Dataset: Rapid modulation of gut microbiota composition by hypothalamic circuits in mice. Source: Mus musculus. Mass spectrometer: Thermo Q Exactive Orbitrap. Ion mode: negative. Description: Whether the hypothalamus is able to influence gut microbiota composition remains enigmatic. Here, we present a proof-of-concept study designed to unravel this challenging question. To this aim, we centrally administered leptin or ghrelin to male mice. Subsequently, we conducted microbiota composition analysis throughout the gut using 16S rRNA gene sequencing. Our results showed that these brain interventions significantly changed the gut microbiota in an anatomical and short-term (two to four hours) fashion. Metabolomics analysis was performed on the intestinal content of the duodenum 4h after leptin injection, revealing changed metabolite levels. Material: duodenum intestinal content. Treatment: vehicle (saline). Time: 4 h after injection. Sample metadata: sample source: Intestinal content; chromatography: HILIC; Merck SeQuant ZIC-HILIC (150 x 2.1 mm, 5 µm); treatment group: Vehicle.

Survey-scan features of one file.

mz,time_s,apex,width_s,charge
362.1646,201,1.4e5,13,-
136.8929,201,1.4e5,19,-
166.0155,201,1.2e5,42,-
690.3202,201,1.1e5,13,-
203.0028,201,1.1e5,13,-
376.1439,201,1.1e5,16,-
633.3653,201,1.0e5,16,-
167.0359,201,1.0e5,13,-
84.9436,201,1.0e5,22,-
199.0384,201,9.7e4,16,-
120.9978,201,9.5e4,16,-
174.0239,201,8.9e4,13,-
126.0210,201,8.7e4,46,-
294.1017,201,8.7e4,16,-
339.2005,201,8.6e4,26,-
62.9853,201,7.6e4,23,-
111.0101,201,7.4e4,29,-
301.0161,201,6.1e4,19,-
88.0046,201,5.6e4,23,-
160.8981,201,5.4e4,36,-
223.0467,201,5.0e4,39,-
140.9875,201,4.9e4,16,-
163.9094,201,4.5e4,62,-
154.0270,201,4.5e4,59,-
151.0160,201,4.2e4,39,-
241.0125,204,5.8e5,16,-
238.0216,204,4.9e5,19,-
160.9925,204,4.8e5,13,-
159.0310,204,3.7e5,13,-
318.1130,204,3.4e5,10,-
259.0225,204,3.3e5,16,-
685.3406,204,2.9e5,10,-
243.0093,204,1.8e5,23,-
208.9863,204,1.3e5,16,-
261.0194,204,1.2e5,10,-
139.0049,204,1.2e5,23,-
218.9974,204,1.1e5,13,-
183.0340,204,1.1e5,16,-
321.1557,204,1.0e5,13,-
199.0731,204,1.0e5,10,-
118.9054,204,9.4e4,26,-
338.1126,204,7.8e4,13,-
182.0314,204,7.0e4,13,-
153.0317,204,7.0e4,36,-
84.9912,204,6.0e4,118,-
158.0106,204,5.3e4,23,-
240.0176,204,5.1e4,23,-
687.3561,208,6.5e5,16,1
144.0678,208,5.9e5,16,-
467.1922,208,5.6e5,16,1
128.9843,208,3.0e5,52,-
399.0717,208,2.9e5,13,-
224.0337,208,1.5e5,10,-
189.0539,208,8.9e4,13,-
239.0776,211,4.9e5,16,-
251.0522,211,4.3e5,16,-
170.0470,211,2.7e5,13,-
188.0503,211,2.3e5,13,-
188.0486,211,2.2e5,13,-
182.0235,211,1.6e5,13,-
276.9888,211,7.9e4,13,-
121.0308,211,7.4e4,59,-
188.0691,211,6.9e4,13,-
182.9233,211,6.9e4,121,-
191.9948,211,6.1e4,101,-
68.9958,214,8.7e5,23,-
699.4994,214,6.4e5,39,-
498.3046,214,4.6e5,29,-
183.0066,214,3.5e5,16,-
196.0551,214,3.1e5,30,-
71.0139,214,3.0e5,33,-
193.0362,214,2.3e5,16,-
185.0045,214,1.4e5,16,-
263.0383,214,1.0e5,26,-
138.0321,214,8.7e4,30,-
507.2055,214,5.7e4,13,-
351.0693,218,7.2e5,16,1
254.0154,218,5.7e5,26,-
210.0263,218,3.6e5,13,-
286.0414,218,1.3e5,23,-
341.1833,218,8.8e4,16,-
485.1656,218,8.0e4,20,-
239.9975,218,6.2e4,16,-
244.9856,218,3.4e4,55,-
671.4663,221,8.2e5,33,1
330.0242,221,5.6e5,16,1
192.0345,221,4.6e5,16,-
182.9981,221,2.8e5,65,-
268.0307,221,1.6e5,23,-
378.1595,221,1.2e5,20,-
329.1467,221,9.8e4,13,-
850.3697,221,8.6e4,13,-
236.0052,221,8.4e4,26,-
734.4633,221,7.8e4,16,-
183.0552,221,6.3e4,127,-
294.0286,221,5.1e4,13,-
124.9853,221,4.6e4,26,-
762.4961,221,4.5e4,20,-
229.0878,221,3.9e4,94,-
246.0668,221,3.1e4,20,-
119.0251,221,2.4e4,16,-
296.0809,224,7.0e5,16,1
232.0652,224,3.8e5,13,-
304.0973,224,3.3e5,16,-
700.5025,224,3.2e5,36,1
131.0475,224,2.3e5,13,-
238.0487,224,2.0e5,13,-
248.0777,224,1.9e5,13,-
202.0727,224,1.5e5,13,-
217.0835,224,1.3e5,16,-
247.0630,224,9.5e4,33,-
717.4742,224,8.0e4,33,1
152.0322,224,7.4e4,20,-
300.0882,224,7.2e4,13,-
334.0316,224,6.7e4,13,-
333.0288,224,6.1e4,23,-
312.0136,224,5.7e4,20,-
137.0005,224,3.4e4,30,-
89.0476,224,3.0e4,26,-
150.9990,227,2.7e5,274,1
335.1352,227,1.0e5,20,-
311.0375,227,9.1e4,13,-
181.9960,227,6.2e4,13,-
234.0620,227,5.1e4,33,-
91.0140,227,4.8e4,81,-
92.9755,227,3.4e4,71,-
129.0319,227,3.4e4,20,-
156.0676,227,3.3e4,55,-
91.0223,227,3.3e4,30,-
136.8644,231,5.2e5,39,-
148.0344,231,1.6e5,26,-
237.0441,231,9.1e4,16,-
765.3173,231,6.6e4,13,-
498.3497,231,6.4e4,29,-
194.1043,231,3.1e4,49,-
122.0260,231,3.1e4,33,-
123.0214,231,2.6e4,26,-
157.8731,231,2.6e4,33,-
128.9609,231,2.5e4,20,-
498.2593,234,2.0e5,20,-
124.5756,234,1.9e5,33,-
498.3388,234,1.7e5,29,-
647.3449,234,1.1e5,20,1
138.8614,234,8.6e4,36,-
306.1017,234,8.3e4,20,-
258.9916,234,7.2e4,26,-
136.0528,234,4.9e4,59,-
498.5875,234,4.3e4,36,-
497.9860,234,3.8e4,23,-
277.5072,234,3.4e4,29,-
179.0575,234,2.4e4,52,-
499.3309,237,9.7e4,26,-
124.8263,237,4.6e4,39,-
334.0969,237,3.8e4,23,-
91.9906,240,1.2e5,20,-
498.2409,240,1.0e5,29,-
543.2783,240,5.7e4,16,-
329.0306,244,6.1e4,13,-
484.2736,247,2.5e5,26,1
512.2293,247,2.0e5,16,-
394.1544,247,1.7e5,16,-
322.1334,247,7.2e4,20,-
507.2230,247,6.4e4,23,-
325.2386,247,3.0e4,62,-
120.0217,247,2.4e4,23,-
226.0033,250,1.8e5,16,-
176.0572,250,7.8e4,13,-
797.5357,250,6.1e4,29,1
204.0885,250,5.7e4,13,-
327.2332,250,4.9e4,62,-
453.2859,250,3.7e4,48,-
212.0029,253,7.6e5,13,-
203.0374,253,6.4e4,16,-
527.2678,253,4.6e4,35,-
188.0109,253,2.7e4,26,-
494.3121,257,2.4e5,23,1
769.5054,257,2.4e5,23,1
173.0576,257,1.9e5,19,-
219.0323,257,1.8e5,19,-
242.0672,257,1.7e5,19,-
556.3318,257,1.1e5,26,-
218.0360,257,6.4e4,13,-
545.2786,257,5.4e4,32,-
385.1730,257,4.0e4,19,-
155.0474,257,3.5e4,45,-
253.0564,260,2.8e5,19,-
168.0160,260,2.6e5,16,-
71.0139,260,1.9e5,23,-
259.0932,260,1.8e5,16,-
771.5214,260,1.5e5,23,1
90.9812,260,1.5e5,68,-
373.1733,260,1.5e5,16,-
208.0290,260,1.4e5,13,-
191.0571,260,1.3e5,13,-
318.1461,260,1.2e5,16,-
72.9932,260,1.0e5,29,-
765.3897,260,8.7e4,13,-
346.1622,260,8.1e4,16,-
261.1089,260,7.7e4,13,-
182.9232,260,7.1e4,78,-
140.0114,260,6.3e4,192,-
502.2511,260,5.5e4,13,-
91.9906,260,4.8e4,55,-
115.9220,260,4.2e4,23,-
167.0359,260,4.0e4,13,-
122.0261,260,3.5e4,59,-
164.0480,260,3.4e4,59,-
115.0413,260,3.3e4,62,-
151.0161,260,2.6e4,42,-
372.1164,263,7.4e5,13,1
329.0852,263,6.9e5,13,1
494.2579,263,6.4e5,26,1
211.0466,263,5.6e5,16,-
370.1007,263,5.1e5,13,-
266.0891,263,2.8e5,13,-
280.0784,263,2.3e5,16,-
413.1250,263,1.8e5,13,-
528.2631,263,1.6e5,26,1
166.0519,263,1.5e5,29,-
295.0308,263,1.0e5,19,-
286.9996,263,9.1e4,23,-
439.1610,263,8.6e4,29,-
186.0781,263,5.2e4,23,-
136.0164,263,4.4e4,104,-
234.9600,263,3.3e4,13,-
79.9563,263,3.0e4,29,-
158.9920,263,2.9e4,39,-
89.0027,263,2.5e4,13,-
773.5369,266,7.8e5,19,1
134.0488,266,7.3e5,35,1
218.0674,266,4.8e5,16,-
182.9981,266,3.2e5,52,-
251.0596,266,3.0e5,16,-
229.0064,266,2.1e5,238,-
351.1160,266,1.1e5,22,-
422.1531,266,1.0e5,36,-
112.9911,266,7.0e4,39,-
141.0320,266,4.5e4,39,-
168.9822,266,3.0e4,39,-
554.3167,270,5.6e5,19,1
775.5515,270,4.2e5,26,1
239.0425,270,2.5e5,16,-
359.1575,270,2.0e5,19,-
402.1283,270,1.3e5,13,-
267.0477,270,1.0e5,10,-
371.1935,270,8.3e4,16,-
306.1226,270,7.8e4,13,-
392.1390,270,7.1e4,22,-
649.3607,270,5.4e4,32,-
333.1419,270,5.0e4,16,-
90.9938,270,4.5e4,58,-
343.1629,270,3.2e4,13,-
282.0665,273,5.2e5,16,-
270.1456,273,3.6e5,16,-
225.0628,273,3.3e5,22,-
761.5384,273,1.3e5,16,-
350.1283,273,9.4e4,32,-
883.5581,273,5.1e4,13,-
780.1817,273,4.7e4,19,-
83.0602,273,4.1e4,19,-
83.0608,273,4.0e4,13,-
542.3147,273,3.5e4,19,-
241.0582,276,8.1e5,16,1
330.0242,276,3.8e5,22,-
289.0150,276,3.3e5,49,-
71.0139,276,2.9e5,16,-
288.1201,276,2.7e5,22,-
135.0395,276,2.5e5,16,-
198.0274,276,1.9e5,16,-
92.0259,276,1.2e5,13,-
385.2094,276,8.1e4,13,-
203.0196,276,5.9e4,23,-
132.0316,276,5.3e4,29,-
564.2141,276,4.3e4,13,-
296.0810,279,4.9e5,26,1
263.0381,279,2.1e5,26,-
276.9886,279,1.6e5,16,-
135.0736,279,1.1e5,16,-
308.0813,279,9.1e4,29,-
324.0970,279,8.1e4,35,-
479.2287,279,5.6e4,13,-
241.0475,279,5.0e4,19,-
553.3010,279,5.0e4,13,-
300.0886,279,5.0e4,16,-
156.0314,279,5.0e4,42,-
499.2736,279,4.3e4,16,-
136.9754,279,3.9e4,62,-
339.2002,279,3.6e4,45,-
178.0268,279,3.4e4,26,-
131.0362,282,7.3e5,29,-
239.0775,282,3.8e5,29,1
113.0257,282,2.4e5,33,-
240.0646,282,1.8e5,13,-
204.0886,282,1.3e5,16,-
101.0255,282,1.1e5,33,-
105.0168,282,1.1e5,23,-
84.0096,282,9.0e4,55,-
278.9858,282,7.9e4,23,-
430.1947,282,7.7e4,23,-
110.0009,282,6.5e4,78,-
110.9770,286,9.8e4,39,-
69.0095,286,8.1e4,36,-
138.0320,286,7.2e4,49,-
129.0317,286,3.9e4,16,-
269.0877,286,3.5e4,16,-
120.9025,286,2.8e4,16,-
68.9958,289,9.1e5,36,-
169.0517,289,5.1e5,33,-
291.0833,289,4.4e5,13,-
66.0097,289,4.1e5,121,-
281.0544,289,3.3e5,13,-
83.0255,289,3.0e5,33,-
182.9980,289,2.9e5,46,-
128.9843,289,2.8e5,29,-
250.0680,289,2.7e5,13,-
163.0623,289,2.0e5,16,-
245.0779,289,1.5e5,13,-
134.8959,289,1.2e5,23,-
100.0049,289,1.1e5,30,-
263.0580,289,9.2e4,20,-
161.0470,289,7.7e4,36,-
347.1352,289,7.6e4,13,-
337.0390,289,7.4e4,26,-
329.0729,289,7.1e4,39,-
191.9949,289,7.1e4,43,-
173.0023,289,7.1e4,32,-
89.0279,289,6.6e4,20,-
232.9629,289,6.6e4,23,-
124.9894,289,6.1e4,32,-
265.0833,289,5.9e4,13,-
121.0308,289,5.7e4,20,-
182.0467,289,5.6e4,23,-
403.1983,289,4.7e4,26,-
137.0005,289,4.6e4,56,-
162.0320,289,3.4e4,23,-
189.0049,289,3.4e4,20,-
203.0373,289,3.3e4,16,-
62.9853,289,2.8e4,13,-
80.9753,292,7.8e5,39,-
259.0224,292,6.5e5,13,-
134.8663,292,6.1e5,20,-
142.9997,292,4.4e5,29,1
175.0257,292,3.7e5,52,1
168.0160,292,3.6e5,23,-
204.0705,292,3.4e5,20,-
231.9319,292,3.2e5,26,-
136.8644,292,3.1e5,20,-
245.9842,292,2.9e5,39,-
122.9771,292,2.8e5,26,-
99.0097,292,2.7e5,33,-
241.0125,292,2.6e5,16,-
674.3546,292,2.5e5,13,-
245.1143,292,2.2e5,13,-
261.0193,292,2.1e5,13,-
286.0413,292,2.1e5,23,-
211.0021,292,2.0e5,23,-
297.0463,292,1.9e5,52,-
570.3112,292,1.7e5,23,1
237.0257,292,1.6e5,52,-
218.0858,292,1.4e5,20,-
530.2785,292,1.4e5,23,-
577.1607,292,1.4e5,20,1
417.1994,292,1.4e5,16,-
395.1340,292,1.3e5,16,-
501.2304,292,1.3e5,10,-
150.0499,292,1.3e5,33,-
243.0092,292,1.2e5,13,-
140.9973,292,1.2e5,45,-
183.0052,292,1.2e5,33,-
236.0054,292,1.2e5,20,-
236.0604,292,1.2e5,10,-
191.0204,292,1.1e5,36,-
268.0306,292,9.4e4,23,-
156.0063,292,8.7e4,52,-
82.9465,292,8.7e4,52,-
208.9861,292,8.6e4,29,-
167.0571,292,8.4e4,13,-
116.9084,292,8.3e4,29,-
212.9994,292,7.8e4,23,-
453.1760,292,7.8e4,16,-
221.0306,292,7.1e4,55,-
160.8431,292,6.9e4,13,-
138.9719,292,6.7e4,45,-
126.9063,292,6.7e4,23,-
265.1477,292,6.4e4,68,-
702.3655,292,6.0e4,13,-
238.0206,292,5.9e4,23,-
160.8981,292,5.9e4,49,-
243.9925,292,5.8e4,16,-
140.9874,292,5.6e4,16,-
63.9925,292,5.3e4,49,-
162.8951,292,5.0e4,20,-
138.8614,292,5.0e4,16,-
88.0045,292,4.9e4,59,-
403.1840,292,4.7e4,26,-
155.8754,292,4.5e4,13,-
234.9600,292,4.2e4,20,-
88.9886,292,4.2e4,39,-
190.0191,292,3.8e4,39,-
163.0161,292,3.0e4,23,-
